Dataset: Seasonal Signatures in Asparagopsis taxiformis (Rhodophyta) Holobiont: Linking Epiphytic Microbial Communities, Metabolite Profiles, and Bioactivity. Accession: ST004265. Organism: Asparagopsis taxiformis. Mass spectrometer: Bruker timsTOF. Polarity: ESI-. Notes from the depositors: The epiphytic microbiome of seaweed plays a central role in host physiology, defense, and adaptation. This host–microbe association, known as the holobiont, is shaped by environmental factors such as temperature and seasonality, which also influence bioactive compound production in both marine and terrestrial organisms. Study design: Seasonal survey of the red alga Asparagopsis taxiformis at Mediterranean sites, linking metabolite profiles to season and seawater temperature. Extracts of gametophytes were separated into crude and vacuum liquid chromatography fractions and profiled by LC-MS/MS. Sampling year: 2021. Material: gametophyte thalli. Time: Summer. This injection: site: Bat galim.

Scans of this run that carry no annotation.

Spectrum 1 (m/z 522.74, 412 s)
126.90   100

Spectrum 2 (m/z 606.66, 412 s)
126.90   100
172.84   48

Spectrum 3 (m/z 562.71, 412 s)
121.03   100
126.91   91
308.10   76
311.13   87

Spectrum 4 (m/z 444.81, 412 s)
169.12   100

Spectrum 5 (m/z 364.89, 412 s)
178.06   77
233.15   100

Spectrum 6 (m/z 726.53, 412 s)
126.91   23
288.45   16
324.93   24
326.94   28
376.85   12
386.81   26
388.81   52
390.81   27
402.85   50
403.84   13
404.85   100
405.85   12
406.84   44
406.86   23
482.75   17
482.76   16
484.75   34
484.77   81
485.76   13
486.77   65
562.68   13
564.68   32

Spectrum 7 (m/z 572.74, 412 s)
126.90   100
160.84   33
162.84   22
203.04   34
282.96   40
286.98   27
362.89   13
364.89   52
446.81   24

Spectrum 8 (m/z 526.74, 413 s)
126.91   100
133.03   59
160.84   74
203.03   88
204.04   62
282.96   77
284.97   71
286.98   66
293.84   53
294.84   56

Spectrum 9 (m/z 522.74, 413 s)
126.91   100
158.84   87

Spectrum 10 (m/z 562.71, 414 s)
126.90   100

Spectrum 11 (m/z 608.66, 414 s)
126.90   100
229.92   35

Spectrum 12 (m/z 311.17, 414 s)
183.01   7
311.17   100

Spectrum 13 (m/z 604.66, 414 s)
126.91   100
179.01   57
364.88   61

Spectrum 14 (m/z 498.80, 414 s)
265.17   79
360.86   59
376.89   100

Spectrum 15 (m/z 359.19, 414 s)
312.91   38
359.18   100

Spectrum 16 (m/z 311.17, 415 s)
146.46   6
311.17   100

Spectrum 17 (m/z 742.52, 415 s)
126.91   100
172.84   93
214.84   71
216.83   75
218.83   67
340.10   62
364.83   61
376.85   64
378.85   61
421.10   87
456.78   85
458.78   67
696.25   61

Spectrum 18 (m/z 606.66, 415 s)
182.83   100
311.02   91

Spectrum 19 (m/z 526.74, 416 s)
126.90   100
203.04   62
366.88   62

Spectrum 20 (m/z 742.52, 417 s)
126.90   100
172.84   64
214.84   68
215.84   50
216.83   99
282.91   57
362.83   79
454.77   38
456.77   68
466.17   40
486.74   63
488.75   37
524.69   37
538.69   56
582.69   43
742.54   52

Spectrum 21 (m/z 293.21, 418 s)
141.89   41
221.16   44
293.21   100

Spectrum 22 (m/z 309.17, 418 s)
309.17   100

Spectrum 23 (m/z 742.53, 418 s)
216.83   69
440.74   81
458.77   100
488.75   58

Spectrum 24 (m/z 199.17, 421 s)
199.17   100

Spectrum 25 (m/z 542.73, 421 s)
126.90   100
172.84   49
226.18   55

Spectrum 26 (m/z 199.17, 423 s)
181.16   4
199.12   2
199.17   100

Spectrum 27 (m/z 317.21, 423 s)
165.13   10
317.21   100

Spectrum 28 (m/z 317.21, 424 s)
317.21   100

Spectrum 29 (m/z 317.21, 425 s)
139.11   23
317.21   100

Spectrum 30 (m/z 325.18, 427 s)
325.18   100

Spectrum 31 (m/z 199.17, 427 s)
181.16   2
199.17   100

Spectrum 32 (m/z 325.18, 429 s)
183.01   19
325.18   100

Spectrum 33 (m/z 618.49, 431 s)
116.93   22
126.91   100

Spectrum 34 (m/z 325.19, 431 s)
183.01   7
325.18   100

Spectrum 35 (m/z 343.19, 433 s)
343.19   100

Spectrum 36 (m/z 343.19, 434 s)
343.19   100

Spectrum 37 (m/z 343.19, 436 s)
296.23   4
343.19   100

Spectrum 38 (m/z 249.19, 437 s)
123.08   38
249.19   100

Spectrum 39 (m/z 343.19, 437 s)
343.19   100

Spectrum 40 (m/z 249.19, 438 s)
102.96   18
177.16   24
249.19   100

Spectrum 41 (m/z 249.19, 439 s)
188.94   25
249.19   100

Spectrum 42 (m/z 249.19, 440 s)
231.18   61
249.19   100

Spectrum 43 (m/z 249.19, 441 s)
249.18   100

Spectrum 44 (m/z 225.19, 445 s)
142.02   48
225.19   100

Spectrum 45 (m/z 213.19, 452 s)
170.84   44
174.88   39
213.19   100

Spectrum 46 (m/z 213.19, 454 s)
146.98   23
170.84   26
213.19   100

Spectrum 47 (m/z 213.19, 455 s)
213.19   100

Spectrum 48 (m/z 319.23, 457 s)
319.23   100

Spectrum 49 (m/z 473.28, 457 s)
365.17   14
473.28   100
473.64   14

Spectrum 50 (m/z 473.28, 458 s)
126.90   19
473.28   100

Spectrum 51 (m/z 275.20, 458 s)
275.20   100

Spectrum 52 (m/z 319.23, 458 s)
319.23   100

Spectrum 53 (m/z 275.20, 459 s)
275.20   100

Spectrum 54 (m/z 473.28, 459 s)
473.28   100

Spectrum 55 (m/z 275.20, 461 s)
275.20   100

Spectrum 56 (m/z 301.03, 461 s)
257.98   30
301.04   100

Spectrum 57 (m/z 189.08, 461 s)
126.90   100

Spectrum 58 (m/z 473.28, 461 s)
473.28   100

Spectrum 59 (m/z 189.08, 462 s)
126.90   100

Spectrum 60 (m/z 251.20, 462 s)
251.20   100

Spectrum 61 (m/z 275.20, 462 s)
275.20   100

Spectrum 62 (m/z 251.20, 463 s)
223.17   6
251.20   100

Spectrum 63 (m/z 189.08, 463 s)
126.91   100
